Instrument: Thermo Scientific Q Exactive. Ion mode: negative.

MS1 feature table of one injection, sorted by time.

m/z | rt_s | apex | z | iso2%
101.981 | 759 | 4.2e4 | - | -
188.939 | 760 | 1.6e5 | - | -
270.943 | 760 | 9.3e4 | - | -
140.963 | 760 | 8.7e4 | - | -
94.951 | 760 | 5.8e4 | - | -
198.954 | 760 | 5.3e4 | - | -
204.913 | 760 | 4.9e4 | - | -
193.035 | 760 | 4.9e4 | - | -
228.932 | 761 | 1.9e5 | - | -
143.991 | 761 | 8.7e4 | - | -
100.986 | 763 | 1.0e5 | - | -
162.960 | 764 | 2.6e5 | - | -
246.981 | 764 | 1.4e5 | - | -
294.904 | 764 | 6.3e4 | - | -
328.984 | 764 | 4.3e4 | - | -
310.935 | 764 | 4.1e4 | - | -
204.971 | 766 | 2.5e5 | - | -
286.974 | 766 | 6.3e4 | - | -
181.009 | 767 | 3.5e5 | 1 | -
159.015 | 767 | 6.7e4 | - | -
256.996 | 767 | 4.3e4 | - | -
223.020 | 769 | 1.1e5 | - | -
232.979 | 769 | 5.7e4 | - | -
173.957 | 769 | 4.6e4 | - | -
172.958 | 770 | 4.1e5 | - | -
154.947 | 770 | 2.6e5 | - | -
196.994 | 772 | 1.2e5 | - | -
245.997 | 772 | 1.1e5 | - | -
262.028 | 772 | 4.6e4 | - | -
304.039 | 772 | 4.4e4 | - | -
186.020 | 772 | 4.1e4 | - | -
285.990 | 772 | 3.9e4 | - | -
118.092 | 773 | 3.6e5 | - | -
246.042 | 773 | 9.9e4 | - | -
327.061 | 773 | 3.9e4 | - | -
222.036 | 775 | 2.2e5 | - | -
88.040 | 775 | 1.8e5 | - | -
305.079 | 775 | 1.5e5 | - | -
141.071 | 775 | 8.9e4 | - | -
140.964 | 775 | 8.3e4 | - | -
130.040 | 775 | 7.0e4 | - | -
249.016 | 775 | 4.9e4 | - | -
91.050 | 775 | 4.0e4 | - | -
158.043 | 776 | 3.3e5 | - | -
272.108 | 776 | 2.9e5 | - | -
174.008 | 776 | 9.2e4 | - | -
180.051 | 776 | 8.8e4 | - | -
303.131 | 776 | 7.3e4 | - | -
282.057 | 776 | 6.9e4 | - | -
350.122 | 776 | 5.1e4 | - | -
118.010 | 778 | 4.2e5 | 1 | -
102.056 | 778 | 2.9e5 | - | -
168.028 | 778 | 2.0e5 | - | -
287.086 | 778 | 7.8e4 | - | -
89.926 | 778 | 7.1e4 | - | -
275.056 | 778 | 4.9e4 | - | -
128.035 | 779 | 3.9e5 | 1 | -
233.992 | 779 | 1.5e5 | - | -
309.068 | 779 | 9.5e4 | - | -
165.042 | 779 | 8.9e4 | - | -
235.987 | 779 | 7.1e4 | - | -
140.033 | 779 | 6.2e4 | - | -
276.040 | 779 | 5.9e4 | - | -
214.039 | 779 | 4.2e4 | - | -
237.109 | 779 | 4.0e4 | - | -
91.921 | 779 | 3.8e4 | - | -
292.016 | 780 | 3.3e5 | - | -
281.073 | 780 | 2.2e5 | - | -
294.013 | 780 | 1.9e5 | - | -
202.033 | 780 | 1.6e5 | - | -
119.048 | 780 | 1.3e5 | - | -
293.029 | 780 | 1.3e5 | - | -
303.055 | 780 | 1.0e5 | - | -
353.050 | 780 | 9.5e4 | - | -
278.000 | 780 | 8.0e4 | - | -
296.008 | 780 | 7.7e4 | - | -
216.019 | 780 | 7.3e4 | - | -
400.131 | 780 | 6.7e4 | - | -
422.114 | 780 | 6.2e4 | - | -
334.063 | 780 | 5.8e4 | - | -
176.009 | 780 | 5.7e4 | - | -
295.024 | 780 | 5.2e4 | - | -
363.076 | 780 | 4.9e4 | - | -
99.009 | 780 | 4.3e4 | - | -
216.028 | 780 | 4.2e4 | - | -
355.046 | 780 | 3.9e4 | - | -
123.902 | 782 | 3.1e5 | - | -
462.114 | 782 | 2.3e5 | - | -
197.568 | 782 | 1.6e5 | - | -
242.098 | 782 | 1.5e5 | - | -
125.900 | 782 | 1.3e5 | - | -
125.899 | 782 | 1.1e5 | - | -
173.057 | 782 | 6.2e4 | - | -
341.094 | 782 | 6.0e4 | - | -
260.062 | 782 | 5.6e4 | - | -
205.072 | 782 | 4.7e4 | - | -
127.897 | 782 | 4.6e4 | - | -
235.954 | 783 | 1.4e5 | - | -
192.911 | 785 | 3.3e5 | - | -
285.002 | 785 | 2.1e5 | - | -
259.982 | 785 | 1.2e5 | - | -
147.030 | 785 | 1.1e5 | - | -
203.056 | 785 | 9.5e4 | - | -
111.020 | 786 | 1.1e5 | - | -
130.135 | 786 | 8.4e4 | - | -
112.040 | 786 | 4.9e4 | - | -
221.067 | 786 | 4.2e4 | - | -
195.927 | 788 | 4.4e5 | - | -
97.964 | 788 | 2.7e5 | - | -
314.877 | 788 | 2.5e5 | - | -
176.917 | 788 | 2.0e5 | - | -
112.052 | 788 | 1.8e5 | - | -
98.987 | 788 | 1.3e5 | - | -
528.950 | 788 | 1.2e5 | - | -
127.015 | 788 | 1.1e5 | - | -
178.950 | 788 | 1.1e5 | - | -
236.884 | 788 | 9.7e4 | - | -
330.842 | 788 | 9.2e4 | - | -
254.949 | 788 | 9.2e4 | - | -
95.952 | 788 | 8.5e4 | - | -
271.938 | 788 | 7.1e4 | - | -
612.829 | 788 | 6.9e4 | - | -
122.022 | 788 | 5.8e4 | - | -
152.917 | 788 | 5.6e4 | - | -
100.960 | 788 | 5.1e4 | - | -
125.097 | 788 | 4.6e4 | - | -
228.118 | 788 | 4.3e4 | - | -
314.864 | 788 | 4.2e4 | - | -
260.839 | 789 | 4.4e5 | - | -
336.859 | 789 | 4.2e5 | - | -
261.835 | 789 | 3.1e5 | - | -
103.040 | 789 | 2.7e5 | - | -
135.895 | 789 | 1.9e5 | - | -
218.905 | 789 | 1.8e5 | - | -
257.845 | 789 | 1.7e5 | - | -
492.879 | 789 | 1.4e5 | - | -
292.895 | 789 | 1.2e5 | - | -
180.883 | 789 | 1.2e5 | - | -
98.924 | 789 | 1.1e5 | - | -
156.927 | 789 | 1.0e5 | - | -
158.939 | 789 | 1.0e5 | - | -
218.006 | 789 | 9.9e4 | - | -
470.897 | 789 | 8.4e4 | - | -
211.134 | 789 | 7.5e4 | - | -
338.854 | 789 | 6.8e4 | - | -
434.826 | 789 | 6.4e4 | - | -
176.933 | 789 | 6.3e4 | - | -
409.001 | 789 | 6.2e4 | - | -
232.883 | 789 | 6.2e4 | - | -
120.938 | 789 | 6.1e4 | - | -
412.844 | 789 | 5.4e4 | - | -
684.971 | 789 | 5.1e4 | - | -
180.942 | 789 | 5.1e4 | - | -
173.082 | 789 | 5.0e4 | - | -
226.830 | 789 | 4.4e4 | - | -
218.913 | 789 | 3.9e4 | - | -
197.885 | 790 | 1.9e5 | - | -
456.808 | 790 | 1.4e5 | - | -
317.828 | 790 | 8.0e4 | - | -
198.881 | 790 | 6.8e4 | - | -
137.892 | 790 | 6.6e4 | - | -
648.900 | 790 | 6.5e4 | - | -
316.827 | 790 | 5.9e4 | - | -
576.757 | 790 | 4.4e4 | - | -
270.925 | 792 | 2.4e5 | - | -
343.898 | 792 | 2.2e5 | - | -
283.044 | 792 | 2.0e5 | - | -
358.841 | 792 | 1.4e5 | - | -
320.828 | 792 | 1.3e5 | - | -
340.898 | 792 | 1.3e5 | - | -
175.937 | 792 | 1.2e5 | - | -
294.831 | 792 | 9.6e4 | - | -
254.911 | 792 | 8.6e4 | - | -
130.040 | 792 | 8.3e4 | - | -
143.915 | 792 | 7.9e4 | - | -
314.829 | 792 | 7.7e4 | - | -
478.790 | 792 | 7.6e4 | - | -
318.827 | 792 | 7.4e4 | - | -
136.893 | 792 | 4.7e4 | - | -
319.828 | 792 | 4.1e4 | - | -
217.976 | 793 | 3.3e5 | - | -
285.002 | 793 | 2.9e5 | - | -
166.014 | 793 | 2.8e5 | - | -
216.854 | 793 | 2.2e5 | - | -
200.945 | 793 | 2.2e5 | - | -
196.903 | 793 | 2.1e5 | - | -
238.891 | 793 | 2.1e5 | - | -
155.976 | 793 | 1.9e5 | - | -
273.883 | 793 | 1.8e5 | - | -
88.988 | 793 | 1.6e5 | - | -
196.904 | 793 | 1.4e5 | - | -
260.873 | 793 | 1.3e5 | - | -
140.963 | 793 | 1.0e5 | - | -
132.900 | 793 | 9.5e4 | - | -
218.942 | 793 | 9.4e4 | - | -
129.019 | 793 | 7.4e4 | - | -
316.890 | 793 | 5.3e4 | - | -
137.987 | 793 | 5.2e4 | - | -
173.009 | 793 | 5.0e4 | - | -
234.958 | 793 | 4.4e4 | - | -
217.854 | 793 | 4.2e4 | - | -
97.931 | 793 | 3.9e4 | - | -
173.986 | 795 | 2.1e5 | - | -
133.014 | 795 | 1.9e5 | - | -
100.933 | 795 | 1.8e5 | - | -
116.921 | 795 | 1.7e5 | - | -
165.019 | 795 | 1.6e5 | - | -
161.914 | 795 | 1.5e5 | - | -
132.923 | 795 | 1.4e5 | - | -
237.953 | 795 | 1.1e5 | - | -
259.982 | 795 | 1.0e5 | - | -
122.025 | 795 | 9.0e4 | - | -
176.895 | 795 | 6.9e4 | - | -
265.011 | 795 | 6.3e4 | - | -
189.040 | 795 | 5.7e4 | - | -
175.025 | 795 | 5.6e4 | - | -
115.004 | 795 | 4.9e4 | - | -
214.039 | 795 | 4.8e4 | - | -
274.880 | 795 | 4.6e4 | - | -
379.041 | 795 | 3.9e4 | - | -
304.135 | 796 | 2.2e5 | - | -
127.051 | 796 | 1.4e5 | - | -
156.028 | 796 | 8.8e4 | - | -
221.053 | 796 | 8.0e4 | - | -
222.036 | 796 | 7.2e4 | - | -
167.044 | 796 | 6.1e4 | - | -
227.065 | 796 | 6.1e4 | - | -
114.020 | 796 | 5.2e4 | - | -
175.061 | 796 | 4.5e4 | - | -
341.986 | 796 | 4.1e4 | - | -
194.820 | 796 | 4.1e4 | - | -
101.024 | 798 | 3.6e5 | - | -
259.091 | 798 | 1.9e5 | - | -
292.016 | 798 | 1.2e5 | - | -
203.028 | 798 | 1.1e5 | - | -
195.089 | 798 | 9.7e4 | - | -
245.997 | 798 | 4.8e4 | - | -
286.102 | 798 | 4.3e4 | - | -
334.177 | 799 | 7.4e4 | - | -
116.889 | 799 | 5.9e4 | - | -
249.987 | 799 | 5.8e4 | - | -
133.051 | 799 | 4.6e4 | - | -
74.045 | 800 | 6.2e4 | - | -
116.970 | 800 | 4.8e4 | - | -
245.966 | 802 | 6.2e4 | - | -
203.960 | 802 | 5.7e4 | - | -
159.023 | 802 | 5.4e4 | - | -
245.075 | 803 | 3.8e5 | 1 | -
223.985 | 803 | 1.2e5 | - | -
159.971 | 803 | 6.0e4 | - | -
267.057 | 803 | 4.7e4 | - | -
144.028 | 805 | 1.7e5 | - | -
188.018 | 805 | 8.4e4 | - | -
159.085 | 805 | 8.0e4 | - | -
166.036 | 805 | 6.2e4 | - | -
279.997 | 805 | 6.1e4 | - | -
191.069 | 805 | 6.0e4 | - | -
186.026 | 805 | 5.2e4 | - | -
248.013 | 805 | 4.9e4 | - | -
219.976 | 805 | 4.2e4 | - | -
189.013 | 806 | 3.9e5 | - | -
290.119 | 806 | 3.5e5 | - | -
253.042 | 806 | 8.1e4 | - | -
116.032 | 806 | 6.1e4 | - | -
159.993 | 806 | 5.0e4 | - | -
202.003 | 806 | 5.0e4 | - | -
105.032 | 806 | 4.9e4 | - | -
186.038 | 808 | 3.8e5 | 1 | -
278.000 | 808 | 3.2e5 | - | -
231.981 | 808 | 8.5e4 | - | -
236.971 | 808 | 6.8e4 | - | -
275.024 | 808 | 5.3e4 | - | -
202.026 | 809 | 1.8e5 | - | -
208.020 | 809 | 1.6e5 | - | -
160.893 | 809 | 1.4e5 | - | -
159.894 | 809 | 1.4e5 | - | -
234.872 | 809 | 1.2e5 | - | -
161.894 | 809 | 9.1e4 | - | -
236.870 | 809 | 7.4e4 | - | -
333.059 | 809 | 5.9e4 | - | -
108.029 | 809 | 4.4e4 | - | -
132.030 | 809 | 4.0e4 | - | -
300.193 | 810 | 2.3e5 | 1 | -
240.871 | 810 | 2.2e5 | - | -
162.893 | 810 | 2.1e5 | - | -
234.976 | 810 | 2.0e5 | - | -
238.870 | 810 | 1.5e5 | - | -
237.871 | 810 | 1.5e5 | - | -
156.895 | 810 | 1.3e5 | - | -
158.893 | 810 | 8.1e4 | - | -
164.895 | 810 | 8.1e4 | - | -
145.070 | 810 | 5.4e4 | - | -
268.042 | 810 | 4.4e4 | - | -
242.873 | 812 | 8.6e4 | - | -
171.006 | 812 | 7.3e4 | - | -
116.112 | 812 | 5.5e4 | - | -
126.031 | 812 | 5.2e4 | - | -
102.020 | 812 | 4.3e4 | - | -
112.999 | 812 | 3.9e4 | - | -
242.080 | 813 | 2.8e5 | - | -
132.982 | 813 | 2.7e5 | - | -
239.871 | 813 | 7.8e4 | - | -
88.004 | 813 | 7.7e4 | - | -
185.082 | 813 | 4.8e4 | - | -
318.096 | 813 | 4.5e4 | - | -
215.010 | 813 | 3.9e4 | - | -
136.892 | 815 | 4.0e5 | - | -
118.927 | 815 | 2.8e5 | - | -
90.971 | 815 | 2.0e5 | - | -
273.883 | 815 | 1.4e5 | - | -
196.904 | 815 | 1.1e5 | - | -
314.930 | 815 | 1.0e5 | - | -
194.992 | 815 | 8.5e4 | - | -
100.926 | 815 | 7.4e4 | - | -
177.903 | 815 | 6.0e4 | - | -
114.020 | 815 | 6.0e4 | - | -
194.820 | 815 | 5.7e4 | - | -
359.125 | 815 | 4.0e4 | - | -
137.892 | 815 | 4.0e4 | - | -
114.934 | 816 | 4.3e5 | - | -
226.103 | 816 | 5.4e4 | - | -
407.090 | 818 | 1.6e5 | - | -
116.888 | 818 | 1.1e5 | - | -
116.972 | 819 | 4.4e4 | - | -
94.951 | 825 | 7.0e4 | - | -
86.025 | 825 | 6.1e4 | - | -
238.898 | 825 | 6.0e4 | - | -
303.997 | 825 | 5.5e4 | - | -
300.991 | 826 | 1.4e5 | - | -
280.043 | 826 | 7.8e4 | - | -
366.963 | 826 | 6.8e4 | - | -
544.986 | 826 | 5.7e4 | - | -
151.984 | 826 | 5.0e4 | - | -
120.012 | 828 | 1.9e5 | - | -
343.002 | 828 | 9.0e4 | - | -
501.022 | 828 | 6.7e4 | - | -
523.004 | 828 | 6.6e4 | - | -
307.007 | 828 | 4.4e4 | - | -
276.972 | 828 | 4.1e4 | - | -
161.045 | 829 | 4.6e5 | 1 | -
242.052 | 829 | 4.3e5 | - | -
278.981 | 829 | 2.8e5 | - | -
354.958 | 829 | 2.0e5 | 1 | 46
284.099 | 829 | 1.9e5 | - | -
286.177 | 829 | 1.5e5 | 1 | -
298.114 | 829 | 1.0e5 | - | -
125.024 | 829 | 9.2e4 | - | -
99.009 | 829 | 7.6e4 | - | -
97.029 | 829 | 4.5e4 | - | -
165.050 | 829 | 4.3e4 | - | -
215.033 | 831 | 1.1e5 | - | -
240.016 | 831 | 6.9e4 | - | -
201.038 | 831 | 5.4e4 | - | -
283.029 | 831 | 5.0e4 | - | -
412.167 | 835 | 1.6e5 | - | -
435.152 | 835 | 1.4e5 | - | -
593.173 | 835 | 8.1e4 | - | -
615.155 | 835 | 7.5e4 | - | -
453.075 | 835 | 4.1e4 | - | -
229.093 | 836 | 3.6e5 | - | -
352.146 | 836 | 2.9e5 | - | -
415.142 | 836 | 2.8e5 | - | -
389.126 | 836 | 1.5e5 | - | -
335.139 | 836 | 1.2e5 | - | -
458.192 | 836 | 9.5e4 | - | -
95.010 | 836 | 8.5e4 | - | -
471.085 | 836 | 6.5e4 | - | -
375.131 | 836 | 6.3e4 | - | -
495.173 | 836 | 5.2e4 | - | -
320.048 | 836 | 5.1e4 | - | -
391.123 | 836 | 4.6e4 | - | -
418.149 | 836 | 4.4e4 | - | -
228.090 | 836 | 4.1e4 | - | -
355.154 | 836 | 4.0e4 | - | -
96.977 | 838 | 1.7e5 | - | -
472.207 | 838 | 5.1e4 | - | -
251.075 | 839 | 4.1e4 | - | -
156.998 | 852 | 9.4e4 | - | -
140.964 | 854 | 8.5e4 | - | -
94.951 | 857 | 1.0e5 | - | -
141.071 | 861 | 8.4e4 | - | -
130.135 | 861 | 4.9e4 | - | -
313.171 | 864 | 3.1e5 | 1 | -
121.014 | 866 | 6.4e4 | - | -
106.041 | 867 | 3.3e5 | - | -
107.036 | 869 | 5.3e4 | - | -
130.041 | 870 | 4.3e4 | - | -
244.130 | 872 | 1.4e5 | 1 | -
156.944 | 873 | 5.3e4 | - | -
280.957 | 873 | 4.2e4 | - | -
276.932 | 875 | 4.3e4 | - | -
340.924 | 878 | 4.1e4 | - | -
341.177 | 891 | 1.8e5 | - | -
173.957 | 891 | 1.3e5 | - | -
232.925 | 891 | 1.3e5 | - | -
336.899 | 891 | 4.7e4 | - | -
232.979 | 892 | 1.6e5 | - | -
95.010 | 892 | 1.0e5 | - | -
156.998 | 895 | 9.2e4 | - | -
121.014 | 895 | 6.2e4 | - | -
